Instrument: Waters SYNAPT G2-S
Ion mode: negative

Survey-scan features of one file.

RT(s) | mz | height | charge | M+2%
160 | 396.897 | 3.2e2 | - | -
160 | 294.019 | 2.7e2 | - | -
160 | 497.974 | 2.6e2 | - | -
160 | 669.201 | 2.1e2 | - | -
160 | 726.024 | 1.8e2 | - | -
161 | 171.102 | 1.6e3 | - | -
161 | 227.128 | 1.6e3 | - | -
161 | 333.154 | 1.2e3 | - | -
161 | 241.107 | 1.0e3 | - | -
161 | 245.424 | 7.1e2 | - | -
161 | 1034.140 | 6.8e2 | - | -
161 | 871.151 | 3.1e2 | - | -
161 | 243.015 | 3.0e2 | - | -
161 | 279.018 | 2.1e2 | - | -
161 | 245.705 | 1.7e2 | - | -
162 | 326.966 | 8.4e2 | - | -
162 | 662.210 | 6.2e2 | - | -
162 | 245.244 | 5.1e2 | - | -
162 | 300.019 | 4.8e2 | - | -
162 | 245.229 | 4.4e2 | - | -
162 | 927.153 | 4.3e2 | - | -
162 | 748.005 | 4.1e2 | - | -
162 | 496.980 | 4.0e2 | - | -
162 | 1018.134 | 2.7e2 | - | -
163 | 458.022 | 1.2e3 | - | -
163 | 328.965 | 8.4e2 | - | -
163 | 245.289 | 4.3e2 | - | -
163 | 1039.116 | 3.6e2 | - | -
163 | 839.175 | 3.2e2 | - | -
163 | 593.071 | 3.2e2 | - | -
163 | 245.611 | 3.0e2 | - | -
163 | 245.592 | 2.9e2 | - | -
163 | 344.938 | 2.7e2 | - | -
163 | 742.997 | 2.7e2 | - | -
163 | 369.064 | 2.5e2 | - | -
164 | 113.024 | 1.4e3 | - | -
164 | 550.962 | 5.0e2 | 1 | -
164 | 681.131 | 4.4e2 | - | -
164 | 721.071 | 3.5e2 | - | -
164 | 1036.163 | 2.8e2 | - | -
164 | 460.018 | 2.7e2 | - | -
164 | 593.153 | 2.4e2 | - | -
164 | 245.220 | 2.2e2 | - | -
165 | 293.015 | 1.9e3 | - | -
165 | 111.081 | 1.4e3 | - | -
165 | 359.134 | 1.1e3 | - | -
165 | 245.529 | 7.9e2 | - | -
165 | 534.996 | 6.4e2 | - | -
165 | 734.178 | 6.0e2 | - | -
165 | 245.415 | 5.9e2 | - | -
165 | 245.322 | 4.7e2 | - | -
165 | 632.965 | 4.5e2 | - | -
165 | 245.579 | 4.4e2 | - | -
165 | 395.891 | 3.8e2 | - | -
165 | 530.972 | 2.9e2 | - | -
165 | 628.082 | 2.7e2 | - | -
167 | 495.974 | 1.6e3 | - | -
167 | 380.927 | 1.2e3 | - | -
167 | 289.038 | 7.9e2 | - | -
167 | 201.112 | 6.8e2 | - | -
167 | 334.132 | 6.2e2 | - | -
167 | 871.162 | 6.1e2 | - | -
167 | 245.263 | 4.5e2 | - | -
167 | 256.119 | 4.0e2 | - | -
167 | 262.010 | 3.1e2 | - | -
167 | 536.993 | 2.2e2 | - | -
167 | 838.151 | 1.9e2 | - | -
168 | 306.137 | 9.1e2 | - | -
168 | 245.483 | 8.8e2 | - | -
168 | 245.312 | 6.4e2 | - | -
168 | 130.998 | 5.9e2 | - | -
168 | 378.159 | 5.3e2 | - | -
168 | 367.012 | 4.6e2 | - | -
168 | 666.174 | 4.2e2 | - | -
168 | 121.029 | 4.1e2 | - | -
168 | 781.132 | 3.6e2 | - | -
168 | 338.041 | 3.6e2 | - | -
168 | 245.277 | 3.3e2 | - | -
168 | 782.135 | 3.2e2 | - | -
168 | 326.963 | 3.1e2 | - | -
168 | 501.987 | 2.7e2 | - | -
169 | 399.165 | 1.8e3 | - | -
169 | 253.035 | 1.4e3 | - | -
169 | 195.065 | 1.0e3 | - | -
169 | 245.438 | 9.5e2 | - | -
169 | 376.143 | 9.4e2 | - | -
169 | 446.993 | 6.6e2 | - | -
169 | 522.069 | 4.4e2 | - | -
169 | 521.058 | 4.0e2 | - | -
169 | 194.926 | 3.6e2 | - | -
169 | 647.123 | 2.5e2 | - | -
169 | 723.114 | 2.2e2 | - | -
170 | 699.100 | 2.3e3 | 1 | -
170 | 529.065 | 2.2e3 | - | -
170 | 620.155 | 1.8e3 | - | -
170 | 380.174 | 1.4e3 | - | -
170 | 132.045 | 1.0e3 | - | -
170 | 187.037 | 2.5e2 | - | -
170 | 872.166 | 2.5e2 | - | -
170 | 245.254 | 2.3e2 | - | -
